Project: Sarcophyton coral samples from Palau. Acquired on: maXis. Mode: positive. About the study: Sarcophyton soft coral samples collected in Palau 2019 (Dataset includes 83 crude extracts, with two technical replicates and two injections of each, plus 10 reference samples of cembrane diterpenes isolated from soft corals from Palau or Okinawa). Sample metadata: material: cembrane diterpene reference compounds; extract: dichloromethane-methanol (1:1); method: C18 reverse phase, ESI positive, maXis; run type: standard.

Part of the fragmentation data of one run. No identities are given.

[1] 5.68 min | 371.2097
ProductMz | Abund
---: | ---:
58.9250 | 5
107.0529 | 5
121.0758 | 4
126.9771 | 5
147.0186 | 12
148.0233 | 5
152.0326 | 5
161.0349 | 13
162.0408 | 6
167.0170 | 6
269.0584 | 5
271.1172 | 6
299.1501 | 21
300.1507 | 9
335.1598 | 4
356.1860 | 5
369.1942 | 46
371.2095 | 100

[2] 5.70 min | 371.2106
ProductMz | Abund
---: | ---:
95.0545 | 2
105.0389 | 2
147.0139 | 3
160.9921 | 2
163.0526 | 2
179.0647 | 2
229.8985 | 2
235.0531 | 2
243.1197 | 2
247.9178 | 3
297.6740 | 2
299.1481 | 2
321.1761 | 2
338.1679 | 2
355.1458 | 2
355.9410 | 2
369.1935 | 13
371.2107 | 100

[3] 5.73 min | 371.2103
ProductMz | Abund
---: | ---:
81.0383 | 4
100.9377 | 5
107.0565 | 5
120.9499 | 4
169.0801 | 6
188.8982 | 4
198.0038 | 4
213.0849 | 4
247.9203 | 5
271.1187 | 5
271.9565 | 4
299.1527 | 4
339.1873 | 10
343.1548 | 4
353.2034 | 4
355.9475 | 5
369.1945 | 25
371.2092 | 100

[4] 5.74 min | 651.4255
ProductMz | Abund
---: | ---:
109.0712 | 15
151.0873 | 18
159.0929 | 12
163.0527 | 100
163.0876 | 13
165.0686 | 27
171.0926 | 14
177.0679 | 29
239.1269 | 12
257.1385 | 17
269.1732 | 19
279.1633 | 15
297.1710 | 40
299.1871 | 16
315.1849 | 69
339.1818 | 17
353.2023 | 13
649.4042 | 14

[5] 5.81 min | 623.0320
ProductMz | Abund
---: | ---:
287.9355 | 4
289.9299 | 5
291.9253 | 4
331.9433 | 10
351.9504 | 6
393.9639 | 18
395.9583 | 4
413.9697 | 11
415.9662 | 10
455.9832 | 15
457.9775 | 5
475.9901 | 17
477.9861 | 31
540.0038 | 81
541.0054 | 10
558.0156 | 26
623.0317 | 100

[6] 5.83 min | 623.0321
ProductMz | Abund
---: | ---:
269.9220 | 4
289.9305 | 6
325.2034 | 29
331.9426 | 10
351.9511 | 6
353.9465 | 4
393.9623 | 18
413.9702 | 11
415.9650 | 11
455.9823 | 17
457.9780 | 5
475.9890 | 16
477.9854 | 32
540.0039 | 83
541.0042 | 10
558.0156 | 26
559.0184 | 4
623.0317 | 100

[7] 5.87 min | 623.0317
ProductMz | Abund
---: | ---:
289.9287 | 4
325.2024 | 48
331.9422 | 7
351.9501 | 5
393.9635 | 17
413.9702 | 10
415.9659 | 10
455.9829 | 15
457.9785 | 5
475.9901 | 17
477.9850 | 26
478.9830 | 4
540.0041 | 76
541.0048 | 8
558.0152 | 22
623.0321 | 100

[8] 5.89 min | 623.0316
ProductMz | Abund
---: | ---:
269.9223 | 4
287.9357 | 4
289.9300 | 6
325.2034 | 5
331.9430 | 11
351.9506 | 7
353.9455 | 4
393.9623 | 20
413.9698 | 12
415.9648 | 11
455.9810 | 16
457.9809 | 6
475.9883 | 18
477.9853 | 33
540.0035 | 83
541.0081 | 9
558.0156 | 28
623.0314 | 100

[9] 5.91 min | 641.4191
ProductMz | Abund
---: | ---:
325.2022 | 100
326.2074 | 20
327.2169 | 9
328.2227 | 6
339.1809 | 16
341.1973 | 9

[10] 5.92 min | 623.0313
ProductMz | Abund
---: | ---:
269.9224 | 3
289.9303 | 5
290.9141 | 4
331.9425 | 9
351.9496 | 6
353.9454 | 4
393.9635 | 18
413.9702 | 10
415.9648 | 10
455.9822 | 15
457.9757 | 5
475.9894 | 18
477.9852 | 32
540.0039 | 82
541.0076 | 9
558.0140 | 24
623.0319 | 100

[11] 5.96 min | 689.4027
ProductMz | Abund
---: | ---:
205.0640 | 4
337.1669 | 4
338.1703 | 5
339.1867 | 5
341.1982 | 7
345.1656 | 4
355.1764 | 16
356.1799 | 7
357.1915 | 7
369.1937 | 10
371.1775 | 11
372.1811 | 7
372.2157 | 4
373.1904 | 6
375.2039 | 4
671.3969 | 5
687.3883 | 40
689.4035 | 100

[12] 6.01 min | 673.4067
ProductMz | Abund
---: | ---:
232.0841 | 6
300.1559 | 6
313.1645 | 6
325.2031 | 5
338.1775 | 25
339.1818 | 22
340.1888 | 11
353.2006 | 14
354.1657 | 5
354.2012 | 8
355.1805 | 21
356.1860 | 25
357.1941 | 29
358.2009 | 7
359.2041 | 11
369.1930 | 5
671.3911 | 67
673.4087 | 100

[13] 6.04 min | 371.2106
ProductMz | Abund
---: | ---:
91.0216 | 5
139.0846 | 5
145.0766 | 3
147.0925 | 4
158.0709 | 4
187.0044 | 4
189.0669 | 4
231.0798 | 4
233.1359 | 4
237.0641 | 5
258.9573 | 5
283.2470 | 11
299.1493 | 13
339.1901 | 5
343.2111 | 10
356.1867 | 17
369.1955 | 26
371.2100 | 100

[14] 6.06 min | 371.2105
ProductMz | Abund
---: | ---:
95.0180 | 4
95.0554 | 3
105.0388 | 3
165.0685 | 5
171.0976 | 4
174.1127 | 3
233.1324 | 11
273.1270 | 4
299.1500 | 16
300.1584 | 5
301.1275 | 4
313.1699 | 5
343.2132 | 22
344.2220 | 4
356.1877 | 12
357.1859 | 3
369.1911 | 19
371.2103 | 100

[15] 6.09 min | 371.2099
ProductMz | Abund
---: | ---:
143.0593 | 9
151.0491 | 4
165.0612 | 7
229.9035 | 6
233.1340 | 28
264.9352 | 5
283.2455 | 4
299.1505 | 31
300.1637 | 5
338.1819 | 4
339.1793 | 11
343.2140 | 10
355.1820 | 8
355.9449 | 9
356.1869 | 34
357.1924 | 5
369.1971 | 26
371.2111 | 100

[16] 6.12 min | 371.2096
ProductMz | Abund
---: | ---:
107.0544 | 7
165.0686 | 7
211.1262 | 5
233.1309 | 35
234.1341 | 6
243.0837 | 6
247.9266 | 6
269.9235 | 5
271.1162 | 9
283.1222 | 6
286.1138 | 6
299.1492 | 63
300.1528 | 10
339.1851 | 12
356.1863 | 75
357.1905 | 19
369.1908 | 22
371.2108 | 100

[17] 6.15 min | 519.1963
ProductMz | Abund
---: | ---:
271.0800 | 1
371.1737 | 16
372.1775 | 4
519.1957 | 100

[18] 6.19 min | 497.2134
ProductMz | Abund
---: | ---:
83.0518 | 21
101.0651 | 10
148.9983 | 100
150.0015 | 9

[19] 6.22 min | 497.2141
ProductMz | Abund
---: | ---:
83.0513 | 20
84.0545 | 6
101.0647 | 9
148.9984 | 100
150.0015 | 16
167.0082 | 5
206.9111 | 4
335.1012 | 4

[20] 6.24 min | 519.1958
ProductMz | Abund
---: | ---:
80.9128 | 1
271.0786 | 1
289.0921 | 1
339.1779 | 1
352.1647 | 1
353.1693 | 1
371.1744 | 16
372.1755 | 4
373.1789 | 1
380.1773 | 1
517.3693 | 2
519.1961 | 100

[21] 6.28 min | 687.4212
ProductMz | Abund
---: | ---:
193.1015 | 20
246.1100 | 30
314.1720 | 36
338.1751 | 47
339.1764 | 40
341.1956 | 100
342.2022 | 33
353.1988 | 51
354.2020 | 20
355.1820 | 52
356.1828 | 22
357.1939 | 58
369.1962 | 74
370.1866 | 19
371.2081 | 70
372.2139 | 35
373.1868 | 50
685.3674 | 42

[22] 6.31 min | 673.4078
ProductMz | Abund
---: | ---:
338.1769 | 4
339.1794 | 10
341.1996 | 12
342.2054 | 4
343.2122 | 7
353.1996 | 46
354.2031 | 30
355.1801 | 12
355.2099 | 10
356.1857 | 7
356.2159 | 5
357.1929 | 12
369.1978 | 3
371.2050 | 4
373.1984 | 4
670.3824 | 6
671.3948 | 41
673.4096 | 100

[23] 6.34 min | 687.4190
ProductMz | Abund
---: | ---:
246.1075 | 38
314.1711 | 46
323.1880 | 32
338.1744 | 46
339.1814 | 47
341.1985 | 90
342.2036 | 44
353.1991 | 87
354.2023 | 65
355.1773 | 55
356.1853 | 66
357.1923 | 100
369.1941 | 36
371.1775 | 35
371.2098 | 63
372.2169 | 40
373.1908 | 43
685.3698 | 49

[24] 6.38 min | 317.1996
ProductMz | Abund
---: | ---:
93.0369 | 49
105.0384 | 78
107.0563 | 61
109.0343 | 36
119.0569 | 89
131.0591 | 51
133.0746 | 100
135.0898 | 48
143.0589 | 52
145.0747 | 80
147.0925 | 54
149.0723 | 40
157.0773 | 57
159.0927 | 72
161.0724 | 70
171.0942 | 49
183.0970 | 41
197.1121 | 36

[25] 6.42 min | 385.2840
ProductMz | Abund
---: | ---:
121.0726 | 4
138.9823 | 4
145.0730 | 6
206.9109 | 4
279.1219 | 5
298.0964 | 4
319.1624 | 6
338.1791 | 4
341.1634 | 11
353.1975 | 7
383.2620 | 4
385.2840 | 100

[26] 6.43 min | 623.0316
ProductMz | Abund
---: | ---:
289.9291 | 4
331.9421 | 7
351.9497 | 5
373.9557 | 3
393.9632 | 14
413.9693 | 10
415.9642 | 9
455.9831 | 14
457.9767 | 4
475.9898 | 15
477.9842 | 25
540.0034 | 76
541.0059 | 8
558.0146 | 25
623.0316 | 100

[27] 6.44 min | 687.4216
ProductMz | Abund
---: | ---:
246.1068 | 42
314.1750 | 26
338.1764 | 34
339.1808 | 49
341.1998 | 100
342.2031 | 34
353.2005 | 92
354.2048 | 53
355.1805 | 76
356.1838 | 44
357.1944 | 63
369.1933 | 56
370.1989 | 21
371.1725 | 47
371.2137 | 96
372.2107 | 33
373.1923 | 36
685.3790 | 67

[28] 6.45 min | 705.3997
ProductMz | Abund
---: | ---:
175.0903 | 10
338.1706 | 8
353.1637 | 9
353.1968 | 9
354.1688 | 15
355.1799 | 55
356.1823 | 20
357.1552 | 20
357.1901 | 14
371.1771 | 40
372.1736 | 9
373.1906 | 40
387.1704 | 15
389.1858 | 55
390.1938 | 11
702.4074 | 8
703.3870 | 65
705.3992 | 100

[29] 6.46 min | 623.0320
ProductMz | Abund
---: | ---:
125.9641 | 4
269.9218 | 4
289.9281 | 5
331.9428 | 10
351.9506 | 7
393.9625 | 19
413.9699 | 12
415.9675 | 13
455.9822 | 14
457.9781 | 5
475.9888 | 18
477.9848 | 35
478.9841 | 4
540.0040 | 90
541.0065 | 9
558.0146 | 28
623.0316 | 100

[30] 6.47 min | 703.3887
ProductMz | Abund
---: | ---:
188.0225 | 18
249.1303 | 42
313.1655 | 22
339.1815 | 17
353.1614 | 18
355.1792 | 66
356.1854 | 25
357.1573 | 47
357.1935 | 21
358.1624 | 15
371.1754 | 37
373.1915 | 51
385.2334 | 17
389.1865 | 100
390.1855 | 15
644.0013 | 16
701.3945 | 33
703.3894 | 96

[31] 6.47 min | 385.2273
ProductMz | Abund
---: | ---:
105.0379 | 7
119.0589 | 5
144.0324 | 4
145.0723 | 4
159.0920 | 4
204.8718 | 5
225.9237 | 4
249.1045 | 4
282.1777 | 4
289.9897 | 4
323.1897 | 4
325.2063 | 4
326.2070 | 4
353.1963 | 7
359.1812 | 4
383.2308 | 6
385.2251 | 100

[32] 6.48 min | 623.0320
ProductMz | Abund
---: | ---:
287.9337 | 4
289.9298 | 5
290.9138 | 4
331.9427 | 9
351.9496 | 9
353.9471 | 4
393.9631 | 21
413.9690 | 11
415.9656 | 13
455.9824 | 15
457.9785 | 5
475.9895 | 18
477.9848 | 32
540.0040 | 88
541.0064 | 9
558.0151 | 29
559.0159 | 4
623.0318 | 100

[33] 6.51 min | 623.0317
ProductMz | Abund
---: | ---:
125.9639 | 4
289.9298 | 5
290.9149 | 4
331.9445 | 10
351.9501 | 8
353.9454 | 4
393.9629 | 21
413.9698 | 13
415.9648 | 12
455.9827 | 19
457.9790 | 6
475.9888 | 19
477.9855 | 37
478.9833 | 4
540.0034 | 88
541.0059 | 11
558.0142 | 27
623.0316 | 100

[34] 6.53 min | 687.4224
ProductMz | Abund
---: | ---:
188.0222 | 17
193.1007 | 11
215.0863 | 16
246.1065 | 13
314.1750 | 29
338.1756 | 28
339.1820 | 21
341.1981 | 100
342.2038 | 50
355.1781 | 23
355.2106 | 9
356.1833 | 22
357.1906 | 28
369.1909 | 11
371.2103 | 40
372.2160 | 22
373.1924 | 16
685.3892 | 13

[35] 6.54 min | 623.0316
ProductMz | Abund
---: | ---:
289.9294 | 6
290.9158 | 4
331.9428 | 10
351.9518 | 6
353.9468 | 4
373.9562 | 4
393.9636 | 17
395.9597 | 4
413.9694 | 12
415.9662 | 11
455.9824 | 17
457.9780 | 6
475.9891 | 17
477.9851 | 30
540.0038 | 81
541.0071 | 9
558.0148 | 26
623.0313 | 100

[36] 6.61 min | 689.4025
ProductMz | Abund
---: | ---:
188.0222 | 75
313.1263 | 10
323.1891 | 10
339.1811 | 30
341.2013 | 16
355.1767 | 51
355.2187 | 12
356.1847 | 26
357.1566 | 17
357.1953 | 32
357.2285 | 11
371.1733 | 29
371.2073 | 19
372.1759 | 17
373.1891 | 45
389.1847 | 23
687.3895 | 97
689.4011 | 100

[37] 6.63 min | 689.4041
ProductMz | Abund
---: | ---:
188.0239 | 77
189.0271 | 14
269.0994 | 16
313.1275 | 27
339.1853 | 22
341.1980 | 13
355.1777 | 46
356.1826 | 15
357.1596 | 17
357.1946 | 40
371.1734 | 29
373.1928 | 36
374.1972 | 10
375.2010 | 10
389.1849 | 15
686.3814 | 10
687.3903 | 66
689.4037 | 100

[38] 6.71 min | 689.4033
ProductMz | Abund
---: | ---:
323.1860 | 17
338.1763 | 35
339.1855 | 29
341.1985 | 30
354.1727 | 11
355.1788 | 42
356.1873 | 30
357.1969 | 27
357.2295 | 27
371.1743 | 20
371.2106 | 29
372.1802 | 16
372.2155 | 15
373.1909 | 27
669.3728 | 20
686.4116 | 13
687.3907 | 96
689.4005 | 100

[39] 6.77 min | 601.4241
ProductMz | Abund
---: | ---:
107.0554 | 12
123.0526 | 8
135.0545 | 10
145.0786 | 6
149.0699 | 14
159.0552 | 6
163.0894 | 12
173.1110 | 8
175.0886 | 52
176.0938 | 8
177.1058 | 8
189.1062 | 22
190.1093 | 6
215.1231 | 8
283.1925 | 64
284.1940 | 17
301.2043 | 100
302.2060 | 27

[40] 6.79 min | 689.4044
ProductMz | Abund
---: | ---:
339.1854 | 21
341.1978 | 11
355.1780 | 48
356.1826 | 26
357.1928 | 45
369.1923 | 13
371.1759 | 24
371.2090 | 20
372.1809 | 12
372.2177 | 14
373.1895 | 22
374.1909 | 11
387.1696 | 9
389.1896 | 12
669.3725 | 10
686.3889 | 13
687.3870 | 77
689.4059 | 100

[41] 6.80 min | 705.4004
ProductMz | Abund
---: | ---:
175.0881 | 17
188.0258 | 15
325.1306 | 18
355.1754 | 69
356.1819 | 21
357.1937 | 20
367.1440 | 13
369.1584 | 17
369.1929 | 12
371.1743 | 55
372.1772 | 15
373.1922 | 32
389.1838 | 36
390.1991 | 13
644.0120 | 15
702.4000 | 19
703.4154 | 92
705.4023 | 100

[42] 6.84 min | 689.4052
ProductMz | Abund
---: | ---:
188.0208 | 18
338.1742 | 25
339.1805 | 29
340.1857 | 12
341.1999 | 17
353.1682 | 20
355.1771 | 52
356.1838 | 33
357.1621 | 15
357.1938 | 35
371.1752 | 49
371.2062 | 32
372.1789 | 21
373.1874 | 45
374.1907 | 11
671.3906 | 20
687.3912 | 90
689.4062 | 100

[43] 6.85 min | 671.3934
ProductMz | Abund
---: | ---:
323.1878 | 16
324.1958 | 4
329.1610 | 5
337.1682 | 5
338.1791 | 7
339.1486 | 4
339.1807 | 20
340.1898 | 6
353.1947 | 15
354.2021 | 5
355.1783 | 37
356.1819 | 7
357.1975 | 15
369.2005 | 5
371.1731 | 5
655.3995 | 7
669.3762 | 20
671.3900 | 100

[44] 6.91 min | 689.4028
ProductMz | Abund
---: | ---:
188.0217 | 12
249.1274 | 9
339.1832 | 27
341.2013 | 10
355.1771 | 45
356.1857 | 23
357.1579 | 15
357.1945 | 22
371.1769 | 18
371.2132 | 13
372.1812 | 16
373.1912 | 15
374.1926 | 9
389.1880 | 13
671.3956 | 12
686.4122 | 10
687.3864 | 66
689.4011 | 100

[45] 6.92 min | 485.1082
ProductMz | Abund
---: | ---:
135.0574 | 2
143.0602 | 2
145.0762 | 2
184.0536 | 2
210.9066 | 2
211.0888 | 2
232.8945 | 2
464.3425 | 2
485.1078 | 100

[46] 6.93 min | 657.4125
ProductMz | Abund
---: | ---:
135.0888 | 1
272.1537 | 1
337.1653 | 2
338.1743 | 12
339.1837 | 23
340.1868 | 5
341.1977 | 6
342.2003 | 2
343.2149 | 1
355.1761 | 1
355.2278 | 1
356.1819 | 2
357.1902 | 4
371.1702 | 1
639.4029 | 1
654.3884 | 2
655.3973 | 16
657.4128 | 100

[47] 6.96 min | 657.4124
ProductMz | Abund
---: | ---:
188.0595 | 5
272.1221 | 5
324.1958 | 4
337.1667 | 5
338.1739 | 27
339.1820 | 43
340.1887 | 13
341.1992 | 20
342.2006 | 8
343.2120 | 6
353.1997 | 4
355.1713 | 7
357.1927 | 6
611.4113 | 7
612.4101 | 6
654.3896 | 6
655.3956 | 61
657.4117 | 100

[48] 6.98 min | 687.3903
ProductMz | Abund
---: | ---:
256.0932 | 10
329.1646 | 11
339.1859 | 40
341.1965 | 24
353.1615 | 16
355.1736 | 33
356.1806 | 15
357.1938 | 23
369.1974 | 11
370.1657 | 12
371.1734 | 33
371.2129 | 16
372.1756 | 17
372.2143 | 10
373.1853 | 34
389.1854 | 17
685.4079 | 40
687.3953 | 100

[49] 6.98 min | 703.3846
ProductMz | Abund
---: | ---:
188.0275 | 22
249.1313 | 39
327.1888 | 18
339.1801 | 17
353.1588 | 17
353.1959 | 17
355.1801 | 100
356.1777 | 22
357.1566 | 49
371.1740 | 89
372.1817 | 33
373.1883 | 51
387.1707 | 16
389.1879 | 45
643.3613 | 29
644.0140 | 20
644.3681 | 17
701.4012 | 65

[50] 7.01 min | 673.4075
ProductMz | Abund
---: | ---:
262.9064 | 5
283.1160 | 6
313.1639 | 7
323.1797 | 6
325.2073 | 6
338.1729 | 6
339.1795 | 20
354.1635 | 8
355.1777 | 21
355.2122 | 27
356.1815 | 15
357.1953 | 23
373.1884 | 16
653.3925 | 6
658.4057 | 6
670.3785 | 9
671.3951 | 89
673.4119 | 100

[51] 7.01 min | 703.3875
ProductMz | Abund
---: | ---:
249.1382 | 24
271.1142 | 18
326.1382 | 19
327.1516 | 17
339.1849 | 20
353.2039 | 17
355.1767 | 65
356.1839 | 23
357.1607 | 25
369.1597 | 24
371.1736 | 100
372.1821 | 19
373.1889 | 47
385.1898 | 27
387.1720 | 23
389.1858 | 85
643.3619 | 19
701.4020 | 82

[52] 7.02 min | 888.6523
ProductMz | Abund
---: | ---:
104.0762 | 45
105.0803 | 6
184.0514 | 24
355.1740 | 5
368.0440 | 5
482.3593 | 34
483.3607 | 7
492.3704 | 4
510.3893 | 25
511.3898 | 9
519.4971 | 4
520.5060 | 7
521.5069 | 4
544.3191 | 4
572.3484 | 5
870.6388 | 4
871.6442 | 7
888.6501 | 100

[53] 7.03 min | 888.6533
ProductMz | Abund
---: | ---:
104.0764 | 41
105.0795 | 6
184.0520 | 19
234.9651 | 3
339.2880 | 3
465.3420 | 4
482.3575 | 34
483.3593 | 9
492.3809 | 4
510.3894 | 29
511.3960 | 11
520.5089 | 7
544.3148 | 5
572.3475 | 4
573.3588 | 3
870.6467 | 10
871.6489 | 7
888.6530 | 100

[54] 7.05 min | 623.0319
ProductMz | Abund
---: | ---:
269.9221 | 4
289.9295 | 5
331.9435 | 10
351.9503 | 7
353.9477 | 4
373.9565 | 4
393.9630 | 19
413.9712 | 10
415.9663 | 12
455.9818 | 18
457.9768 | 5
475.9890 | 19
477.9856 | 29
540.0034 | 82
541.0073 | 10
558.0148 | 25
623.0322 | 100

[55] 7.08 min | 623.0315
ProductMz | Abund
---: | ---:
289.9307 | 7
290.9132 | 4
331.9425 | 10
351.9500 | 6
353.9472 | 4
393.9631 | 18
413.9707 | 12
415.9666 | 12
455.9828 | 16
457.9797 | 5
475.9890 | 18
477.9850 | 29
540.0037 | 83
541.0079 | 10
558.0151 | 27
623.0316 | 100

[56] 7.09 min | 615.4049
ProductMz | Abund
---: | ---:
93.0380 | 11
133.0746 | 12
135.0541 | 15
149.0717 | 10
151.0875 | 14
157.0779 | 10
163.0519 | 100
171.0966 | 11
177.0692 | 17
211.1307 | 20
217.1004 | 12
239.1245 | 13
251.1633 | 19
257.1393 | 12
269.1736 | 21
279.1595 | 20
297.1727 | 46
315.1804 | 12

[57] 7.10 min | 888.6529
ProductMz | Abund
---: | ---:
104.0758 | 40
105.0796 | 4
184.0517 | 31
185.0554 | 4
339.1869 | 6
341.2010 | 3
482.3553 | 15
483.3523 | 10
510.3850 | 33
511.3896 | 9
512.4012 | 4
520.5062 | 6
521.5037 | 6
544.3161 | 5
572.3452 | 7
870.6415 | 9
871.6370 | 7
888.6496 | 100

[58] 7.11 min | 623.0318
ProductMz | Abund
---: | ---:
269.9223 | 4
289.9310 | 6
290.9147 | 4
331.9427 | 11
351.9507 | 8
353.9475 | 5
373.9570 | 4
393.9623 | 18
413.9712 | 12
415.9656 | 11
455.9821 | 16
457.9781 | 4
475.9883 | 20
477.9848 | 33
540.0035 | 84
541.0065 | 10
558.0157 | 27
623.0321 | 100

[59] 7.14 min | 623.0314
ProductMz | Abund
---: | ---:
269.9235 | 4
287.9354 | 4
289.9299 | 6
331.9431 | 10
351.9486 | 8
373.9574 | 4
393.9634 | 19
413.9706 | 12
415.9645 | 12
455.9825 | 20
457.9796 | 4
475.9895 | 20
477.9854 | 35
478.9859 | 5
540.0036 | 90
541.0068 | 9
558.0148 | 33
623.0317 | 100

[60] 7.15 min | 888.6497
ProductMz | Abund
---: | ---:
86.0629 | 3
104.0759 | 45
105.0801 | 5
184.0518 | 21
355.1755 | 4
368.0442 | 6
373.1795 | 4
482.3553 | 36
483.3651 | 8
510.3884 | 31
511.3927 | 13
520.5110 | 5
521.5047 | 8
544.2867 | 3
587.5504 | 5
870.6464 | 11
871.6447 | 7
888.6510 | 100
